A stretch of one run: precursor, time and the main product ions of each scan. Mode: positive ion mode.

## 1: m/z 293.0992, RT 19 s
strong (>30%): 202.0600
medium (5-30%): 107.0177 120.0264 129.0315 132.0256 134.0221 138.0359 141.0305 150.0365 156.0358 171.0414 184.0501 193.0549 239.0437

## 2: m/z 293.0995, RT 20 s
strong (>30%): 202.0599
medium (5-30%): 111.0206 120.0257 129.0305 138.0358 141.0307 150.0357 156.0367 162.0371 165.0411 171.0424 193.0547 221.0333 239.0450

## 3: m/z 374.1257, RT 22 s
strong (>30%): 202.0601 283.0872
medium (5-30%): 147.0307 150.0359 156.0352 171.0412 192.0434 193.0569 194.0726 201.0508 205.0695 239.0439 257.0533 281.0542

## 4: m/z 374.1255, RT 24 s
strong (>30%): 202.0602 283.0873
medium (5-30%): 129.0295 156.0372 192.0480 193.0537 201.0528 221.0333 239.0413 257.0594
weak (<5%): 116.9881 141.0337 147.0296 194.0662

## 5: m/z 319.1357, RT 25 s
strong (>30%): 319.1359
medium (5-30%): 317.1202
weak (<5%): 123.0068 140.0686 155.0672 227.0471 245.0581

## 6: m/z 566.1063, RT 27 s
strong (>30%): 239.0434 384.0272 402.0370
medium (5-30%): 221.0333 257.0548 300.0076 318.0192 385.0304 386.0272 403.0411 403.1110 404.0373
weak (<5%): 406.0116

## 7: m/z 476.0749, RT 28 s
strong (>30%): 221.0347 239.0443 384.0275 402.0360
medium (5-30%): 177.0080 179.0248 191.0230 197.0305 202.0619 245.9989 257.0523 318.0157 385.0256 403.0410

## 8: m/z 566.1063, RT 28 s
strong (>30%): 239.0432 384.0273 402.0373
medium (5-30%): 221.0333 257.0545 318.0164 385.0289 386.0256 403.0399 403.1142 404.0409
weak (<5%): 300.0031 404.1178 406.0097

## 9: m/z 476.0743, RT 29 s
strong (>30%): 221.0337 239.0438 384.0280 402.0385
medium (5-30%): 177.0062 179.0214 191.0239 197.0348 243.9801 245.9966 257.0533 300.0036 318.0148 385.0316

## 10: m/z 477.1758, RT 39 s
strong (>30%): 276.0733 294.0859
medium (5-30%): 200.0604 218.0679 221.0294 236.0802 239.0443 242.0982 258.0641 277.0820 384.0294 402.0375 459.1658 477.1742

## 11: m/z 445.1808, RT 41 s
strong (>30%): 120.0807 175.0857 235.1076
medium (5-30%): 121.0830 130.0641 166.0872 190.0853 200.0700 205.0675 221.0920 236.1110 245.0932 263.1049 312.1498

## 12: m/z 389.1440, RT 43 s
strong (>30%): 205.0677 389.1411
medium (5-30%): 206.0715

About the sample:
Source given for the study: food metagenome
MS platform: maXis
This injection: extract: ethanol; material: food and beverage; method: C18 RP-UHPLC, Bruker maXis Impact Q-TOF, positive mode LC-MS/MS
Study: Global Foodomics dataset 3500
